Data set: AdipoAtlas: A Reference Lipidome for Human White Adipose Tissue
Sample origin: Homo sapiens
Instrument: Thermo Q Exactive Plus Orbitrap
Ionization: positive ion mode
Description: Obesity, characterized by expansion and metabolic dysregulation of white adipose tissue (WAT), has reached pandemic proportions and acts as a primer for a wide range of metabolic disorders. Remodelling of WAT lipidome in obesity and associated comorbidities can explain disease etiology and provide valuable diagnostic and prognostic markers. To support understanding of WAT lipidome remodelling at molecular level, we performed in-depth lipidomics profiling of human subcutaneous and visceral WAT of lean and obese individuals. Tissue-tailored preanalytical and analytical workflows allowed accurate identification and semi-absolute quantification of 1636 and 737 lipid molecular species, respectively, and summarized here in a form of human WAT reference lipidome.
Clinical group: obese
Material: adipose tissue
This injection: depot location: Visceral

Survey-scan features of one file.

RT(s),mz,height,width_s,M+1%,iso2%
35,640.393,9.6e5,2,-,-
35,628.195,7.5e5,3,-,-
35,427.599,6.7e5,3,-,-
35,586.542,5.9e5,4,-,-
36,383.331,1.1e6,6,-,-
37,423.246,2.1e6,9,-,-
37,583.377,1.4e6,9,80,-
37,416.360,1.2e6,3,-,-
37,716.473,1.2e6,4,-,-
37,675.466,1.1e6,5,-,-
37,392.373,9.4e5,3,-,-
37,536.166,8.2e5,4,-,-
37,399.251,2.2e6,8,-,-
37,551.523,2.0e6,8,-,-
37,343.154,1.9e6,8,-,-
37,565.405,1.7e6,9,-,-
37,609.529,1.7e6,8,-,-
37,174.957,1.4e6,9,-,-
37,867.526,1.3e6,7,-,-
37,423.347,1.3e6,8,-,-
37,805.707,1.3e6,8,-,-
37,305.168,1.3e6,5,-,-
37,566.412,1.2e6,8,-,-
37,516.259,1.1e6,3,-,-
37,468.441,1.1e6,4,-,-
37,518.494,9.7e5,8,-,-
37,403.306,8.1e5,3,-,-
38,620.598,2.1e6,9,49,-
38,419.315,1.9e6,8,-,-
38,452.322,1.7e6,9,-,-
38,510.489,1.6e6,8,-,-
38,622.614,1.5e6,9,-,-
38,934.640,1.4e6,10,69,-
38,333.264,1.3e6,9,-,-
38,431.316,1.3e6,7,-,-
38,566.551,1.2e6,8,-,-
38,550.492,1.2e6,8,-,-
38,193.086,1.1e6,8,-,-
38,550.556,1.1e6,6,-,-
38,255.232,1.1e6,8,-,-
38,628.603,9.8e5,4,-,-
38,594.583,9.5e5,3,-,-
38,592.567,9.1e5,4,-,-
38,333.300,2.3e6,9,-,-
38,578.523,2.2e6,9,-,-
38,292.285,2.2e6,8,-,-
38,766.692,2.1e6,7,52,-
38,578.587,2.1e6,8,-,-
38,603.535,1.9e6,9,-,-
38,632.634,1.9e6,10,-,-
38,331.002,1.6e6,8,-,-
38,606.545,1.6e6,8,-,-
38,558.510,1.4e6,8,-,-
38,601.519,1.4e6,7,-,-
38,340.357,1.4e6,8,-,-
38,361.222,1.3e6,4,-,-
38,289.237,1.3e6,8,-,-
38,307.263,1.2e6,6,-,-
38,738.661,1.2e6,6,-,-
38,892.797,1.0e6,6,-,-
38,864.766,9.9e5,7,-,-
39,225.196,2.0e6,9,-,-
39,249.185,2.0e6,7,-,-
39,261.243,1.8e6,8,-,-
39,273.185,1.7e6,8,-,-
39,273.221,1.4e6,7,-,-
39,311.258,1.4e6,8,-,-
39,521.457,1.4e6,6,-,-
39,287.201,1.3e6,5,-,-
39,537.507,1.3e6,8,-,-
39,283.149,1.3e6,8,-,-
39,764.676,1.3e6,6,-,-
39,630.619,1.3e6,9,-,-
39,166.052,1.3e6,6,-,-
39,341.269,1.1e6,4,-,-
39,332.280,1.0e6,8,-,-
39,422.311,9.6e5,9,-,-
39,372.275,2.3e6,8,-,-
39,674.463,2.3e6,9,-,-
39,392.288,2.2e6,8,-,-
39,371.316,2.1e6,8,-,-
39,664.660,2.1e6,8,-,-
39,606.619,2.0e6,8,-,-
39,796.740,2.0e6,5,-,-
39,386.350,1.9e6,7,-,-
39,253.144,1.8e6,7,-,-
39,634.614,1.8e6,8,-,-
39,852.792,1.8e6,6,-,-
39,191.180,1.6e6,9,-,-
39,337.274,1.5e6,6,-,-
39,226.123,1.5e6,8,-,-
39,593.414,1.5e6,9,-,-
39,258.207,1.5e6,10,-,-
39,295.227,1.4e6,6,-,-
39,860.770,1.4e6,5,-,-
39,586.541,1.4e6,3,-,-
39,349.237,1.3e6,7,-,-
39,790.692,1.2e6,8,-,-
39,293.248,1.2e6,7,-,-
39,179.143,1.1e6,7,-,-
